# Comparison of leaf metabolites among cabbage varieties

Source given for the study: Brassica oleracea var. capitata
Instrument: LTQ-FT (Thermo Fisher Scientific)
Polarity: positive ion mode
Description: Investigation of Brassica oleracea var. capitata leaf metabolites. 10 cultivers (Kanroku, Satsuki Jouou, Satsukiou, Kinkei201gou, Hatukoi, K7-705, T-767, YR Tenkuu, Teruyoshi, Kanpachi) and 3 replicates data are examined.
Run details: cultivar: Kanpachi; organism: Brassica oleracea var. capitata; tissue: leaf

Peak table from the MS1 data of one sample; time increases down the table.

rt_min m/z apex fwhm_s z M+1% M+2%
52.97 377.046 1.3e4 15 - - -
52.97 609.237 1.2e4 48 - - -
52.99 430.371 2.2e4 47 - - -
52.99 379.034 1.9e4 19 - - -
52.99 1385.397 1.1e4 28 - - -
52.99 1333.646 1.0e4 10 - - -
52.99 1101.633 8.8e3 30 - - -
52.99 727.302 7.9e3 10 - - -
53.02 235.174 1.3e4 15 - - -
53.02 727.396 1.3e4 61 - - -
53.02 641.270 1.2e4 24 - - -
53.04 554.176 4.2e4 180 1 30 -
53.04 1133.742 1.4e4 39 - - -
53.04 738.506 7.7e3 9 - - -
53.07 493.117 3.8e4 75 1 27 -
53.09 1124.757 3.5e4 251 - - -
53.09 609.270 2.4e4 15 - - -
53.09 1139.573 1.7e4 80 - - -
53.09 470.357 1.5e4 16 - - -
53.09 816.614 1.2e4 58 - - -
53.09 696.349 9.7e3 19 - - -
53.09 309.004 9.5e3 12 - - -
53.09 796.551 7.6e3 16 - - -
53.12 702.214 4.3e4 175 - - -
53.12 998.291 1.1e4 16 - - -
53.12 843.629 6.6e3 13 - - -
53.14 777.233 1.2e4 33 - - -
53.14 1443.406 1.0e4 15 - - -
53.14 223.535 1.0e4 24 - - -
53.17 382.029 3.0e4 62 - - -
53.17 376.022 2.1e4 20 - - -
53.17 818.413 2.0e4 33 - - -
53.17 801.549 1.9e4 28 - - -
53.17 311.994 1.4e4 13 - - -
53.17 796.578 1.0e4 19 - - -
53.17 810.454 8.5e3 12 - - -
53.19 496.117 1.1e4 44 - - -
53.19 1125.540 7.3e3 18 - - -
53.22 378.018 1.8e4 9 - - -
53.24 617.514 1.1e4 10 - - -
53.24 1124.796 1.1e4 77 - - -
53.24 1124.510 8.6e3 15 - - -
53.27 397.383 2.4e4 27 - - -
53.27 924.273 1.8e4 9 - - -
53.27 628.499 1.6e4 33 - - -
53.27 1126.622 9.9e3 56 - - -
53.27 236.169 9.3e3 12 - - -
53.27 865.658 8.5e3 15 - - -
53.29 726.299 2.4e4 56 - - -
53.29 1035.428 1.8e4 59 - - -
53.29 816.640 1.3e4 42 - - -
53.32 796.594 3.0e4 32 1 58 -
53.32 838.638 1.6e4 49 - - -
53.34 377.047 1.0e4 12 - - -
53.34 381.031 7.9e3 34 - - -
53.37 497.111 1.5e4 41 - - -
53.37 1316.744 1.4e4 50 - - -
53.37 1444.404 1.2e4 15 - - -
53.37 818.914 1.1e4 29 - - -
53.37 657.265 1.0e4 23 - - -
53.37 926.268 9.2e3 18 - - -
53.39 1384.398 1.4e4 80 - - -
53.39 667.607 1.2e4 17 - - -
53.39 724.464 8.8e3 25 - - -
53.42 1118.651 1.5e4 95 - - -
53.42 584.473 1.5e4 12 - - -
53.44 726.343 3.6e4 72 1 53 -
53.44 1106.672 3.5e4 209 - - -
53.44 430.371 2.4e4 50 - - -
53.44 309.997 2.3e4 6 - - -
53.47 725.495 2.6e4 89 - - -
53.47 1139.618 1.4e4 23 - - -
53.47 1141.576 7.7e3 29 - - -
53.49 727.328 3.0e4 85 - - -
53.49 1029.516 1.1e4 26 - - -
53.49 610.241 6.6e3 12 - - -
53.52 1139.729 9.7e3 41 1 90 -
53.54 376.021 1.5e4 19 - - -
53.54 311.994 1.3e4 15 - - -
53.54 1382.398 7.5e3 9 - - -
53.54 1140.699 7.1e3 14 - - -
53.57 810.900 2.7e4 27 - - -
53.57 380.022 2.0e4 124 - - -
53.57 1066.640 9.1e3 8 - - -
53.57 1121.734 7.7e3 38 - - -
53.59 1495.774 1.9e4 84 - - -
53.59 540.447 1.5e4 57 - - -
53.59 998.289 1.3e4 34 - - -
53.59 236.177 1.0e4 44 - - -
53.62 726.391 3.0e4 111 - - -
53.62 1036.428 1.7e4 8 - - -
53.62 852.249 7.6e3 13 - - -
53.65 728.333 9.4e3 50 - - -
53.65 609.238 6.5e3 14 - - -
53.67 382.029 2.9e4 11 - - -
53.67 1369.384 2.5e4 171 - - -
53.67 738.507 1.6e4 20 - - -
53.67 810.939 1.4e4 84 - - -
53.67 703.213 1.3e4 41 - - -
53.70 309.997 2.8e4 19 - - -
53.70 816.640 1.6e4 13 - - -
53.70 1383.398 1.6e4 65 - - -
53.70 824.541 1.1e4 64 - - -
53.70 570.509 1.1e4 20 - - -
53.70 630.191 1.0e4 12 - - -
53.73 380.037 2.8e4 33 - - -
53.73 641.518 1.2e4 27 - - -
53.73 377.046 1.1e4 33 - - -
53.75 1315.739 1.9e4 19 - - -
53.75 999.290 1.0e4 26 - - -
53.75 494.121 9.2e3 9 - - -
53.75 223.541 9.1e3 6 - - -
53.75 1101.768 4.8e3 9 - - -
53.78 379.044 1.3e4 25 - - -
53.80 308.000 3.5e4 17 - - -
53.80 824.554 3.3e4 16 - - -
53.80 235.185 1.2e4 43 - - -
53.80 829.508 1.1e4 11 - - -
53.80 726.408 6.0e3 16 - - -
53.83 640.515 3.1e4 24 - - -
53.83 309.997 3.0e4 11 - - -
53.83 376.022 1.9e4 13 - - -
53.83 645.470 1.5e4 24 - - -
53.83 609.238 1.3e4 39 - - -
53.83 810.437 1.1e4 87 - - -
53.83 810.956 6.5e3 33 - - -
53.83 1124.828 5.7e3 13 - - -
53.86 378.049 8.1e3 58 - - -
53.88 382.029 2.9e4 39 - - -
53.88 1139.618 1.6e4 36 - - -
53.88 359.749 9.9e3 8 - - -
53.88 1101.614 8.9e3 13 - - -
53.91 541.281 1.1e4 26 - - -
53.91 610.307 8.4e3 10 - - -
53.94 237.187 1.2e4 22 - - -
53.94 1287.172 1.1e4 43 - - -
53.94 495.124 1.0e4 10 - - -
53.94 352.259 9.0e3 8 - - -
53.94 1140.729 7.1e3 13 - - -
53.94 1118.765 6.5e3 14 - - -
53.99 496.421 1.4e4 45 - - -
53.99 728.353 8.2e3 10 - - -
53.99 1106.580 4.2e3 14 - - -
54.02 308.000 3.4e4 16 - - -
54.02 729.447 1.5e4 72 - - -
54.02 610.272 1.2e4 14 - - -
54.04 379.048 6.2e3 18 - - -
54.04 235.187 6.0e3 15 - - -
54.10 610.296 1.3e4 48 - - -
54.13 309.997 2.4e4 18 - - -
54.13 728.334 5.6e3 16 - - -
54.15 494.121 1.2e4 15 - - -
54.15 539.628 1.1e4 14 - - -
54.15 810.454 9.1e3 10 - - -
54.15 1200.766 5.4e3 10 - - -
54.18 1140.699 7.9e3 25 - - -
54.21 376.022 1.6e4 12 - - -
54.21 470.357 1.3e4 27 - - -
54.21 738.507 1.1e4 23 - - -
54.21 235.169 5.5e3 13 - - -
54.23 381.035 3.9e4 24 - - -
54.23 377.046 1.3e4 20 - - -
54.23 926.270 9.4e3 17 - - -
54.23 223.534 6.9e3 24 - - -
54.26 852.250 1.2e4 23 - - -
54.26 1085.690 1.0e4 17 - - -
54.26 777.233 9.6e3 64 - - -
54.29 378.019 1.4e4 25 - - -
54.32 1316.743 1.3e4 28 - - -
54.32 866.599 1.2e4 28 - - -
54.32 1385.395 9.1e3 12 - - -
54.35 716.567 2.3e4 22 - - -
54.35 766.532 2.3e4 31 1 52 -
54.35 888.584 9.3e3 19 - - -
54.35 1028.514 8.9e3 17 - - -
54.38 771.502 4.6e4 29 - - -
54.38 766.509 2.0e4 24 1 48 -
54.38 359.748 1.2e4 12 - - -
54.40 587.467 3.6e4 23 1 38 -
54.40 309.997 2.6e4 12 - - -
54.40 766.566 1.2e4 21 - - -
54.40 771.463 1.0e4 16 - - -
54.43 282.279 4.5e4 9 - - -
54.43 787.476 1.9e4 24 - - -
54.43 282.274 5.7e3 14 - - -
54.46 1357.794 2.1e4 24 1 73 -
54.46 1185.175 1.5e4 29 - - -
54.49 772.506 1.8e4 33 - - -
54.49 1139.573 1.3e4 42 - - -
54.49 382.038 9.0e3 35 - - -
54.49 1287.177 8.0e3 30 - - -
54.52 630.191 1.0e4 41 - - -
54.55 235.165 3.5e4 19 - - -
54.55 810.437 1.0e4 46 2 81 -
54.55 1124.513 6.7e3 12 - - -
54.58 931.540 1.8e4 17 - - -
54.58 1125.546 7.8e3 12 - - -
54.58 378.048 7.3e3 37 - - -
54.58 1139.695 7.1e3 12 - - -
54.61 926.585 3.8e4 19 1 46 -
